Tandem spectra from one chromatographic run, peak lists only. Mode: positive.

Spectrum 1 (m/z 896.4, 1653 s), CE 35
  ion 781.5: 251
  ion 791.4: 185
  ion 792.3: 269
  ion 849.9: 185
  ion 851.4: 1000
  ion 852.5: 805
  ion 860.2: 255
  ion 877.2: 342
  ion 878.3: 587
  ion 879.1: 152

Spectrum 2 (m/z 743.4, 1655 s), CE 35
  ion 255.0: 274
  ion 272.2: 161
  ion 436.3: 200
  ion 628.8: 324
  ion 699.5: 583
  ion 706.9: 323
  ion 713.5: 176
  ion 724.7: 535
  ion 725.5: 1000
  ion 726.4: 343

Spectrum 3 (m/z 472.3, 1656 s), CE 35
  ion 175.2: 185
  ion 255.2: 926
  ion 272.3: 400
  ion 378.8: 172
  ion 425.6: 156
  ion 426.3: 297
  ion 427.2: 175
  ion 428.1: 158
  ion 453.8: 1000
  ion 454.7: 434

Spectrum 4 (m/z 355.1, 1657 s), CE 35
  ion 267.0: 1000
  ion 284.8: 148
  ion 309.3: 30
  ion 311.1: 70
  ion 319.0: 29
  ion 336.3: 78
  ion 337.0: 325
  ion 338.1: 43
  ion 339.2: 27
  ion 354.8: 31

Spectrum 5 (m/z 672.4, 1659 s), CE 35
  ion 255.0: 146
  ion 558.0: 206
  ion 627.9: 133
  ion 628.5: 395
  ion 636.0: 258
  ion 637.0: 125
  ion 642.3: 142
  ion 651.9: 200
  ion 654.0: 1000
  ion 655.1: 406

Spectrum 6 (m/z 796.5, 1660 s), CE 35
  ion 409.3: 360
  ion 508.3: 515
  ion 579.4: 639
  ion 586.3: 503
  ion 650.4: 703
  ion 668.5: 763
  ion 681.8: 384
  ion 760.1: 406
  ion 777.9: 681
  ion 778.6: 1000

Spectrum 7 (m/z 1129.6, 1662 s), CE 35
  ion 579.4: 170
  ion 650.3: 204
  ion 722.1: 107
  ion 796.5: 317
  ion 797.6: 130
  ion 867.5: 1000
  ion 868.5: 499
  ion 1015.8: 96
  ion 1111.9: 363
  ion 1113.0: 207

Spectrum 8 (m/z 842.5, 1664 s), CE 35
  ion 436.2: 444
  ion 454.3: 205
  ion 535.2: 292
  ion 553.4: 173
  ion 727.8: 212
  ion 798.6: 763
  ion 812.5: 242
  ion 823.9: 425
  ion 824.7: 1000
  ion 825.7: 250

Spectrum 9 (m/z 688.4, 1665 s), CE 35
  ion 383.3: 206
  ion 401.3: 494
  ion 470.3: 296
  ion 488.4: 203
  ion 521.3: 241
  ion 539.2: 306
  ion 557.2: 196
  ion 652.3: 479
  ion 669.3: 142
  ion 670.3: 1000

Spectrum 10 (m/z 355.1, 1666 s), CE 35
  ion 253.2: 24
  ion 267.0: 1000
  ion 284.9: 124
  ion 311.1: 55
  ion 327.3: 26
  ion 336.3: 62
  ion 337.0: 322
  ion 338.0: 76
  ion 339.1: 39
  ion 355.0: 23

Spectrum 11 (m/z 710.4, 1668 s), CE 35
  ion 579.5: 119
  ion 595.9: 104
  ion 597.3: 1000
  ion 647.9: 62
  ion 666.3: 158
  ion 673.8: 177
  ion 680.5: 152
  ion 690.1: 62
  ion 691.6: 332
  ion 692.4: 661

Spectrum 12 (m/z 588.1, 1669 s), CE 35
  ion 377.1: 90
  ion 453.1: 160
  ion 473.9: 188
  ion 493.9: 149
  ion 527.4: 131
  ion 552.1: 128
  ion 556.0: 93
  ion 568.0: 98
  ion 569.9: 1000
  ion 571.1: 318

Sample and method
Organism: Homo sapiens
MS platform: Thermo LTQ XL
Study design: In-gel proteomic characterization of pooled exercise-induced sweat to deepen coverage of the sweat protein content. Pooled sweat was separated on two SDS-PAGE gels with different loading (peptide-based vs protein-based), and gel slices were analysed.
Sample: fraction: gel slice 10; treatment: exercise on treadmill; material: sweat; method: gel loaded with 175ug_Peptide; chromatography: Reversed phase; Easy-Spray PepMap 50µm x 150µm, 100Å, 2µm
Project: The in-gel proteomic characterization of exercise-induced sweat - (part III)
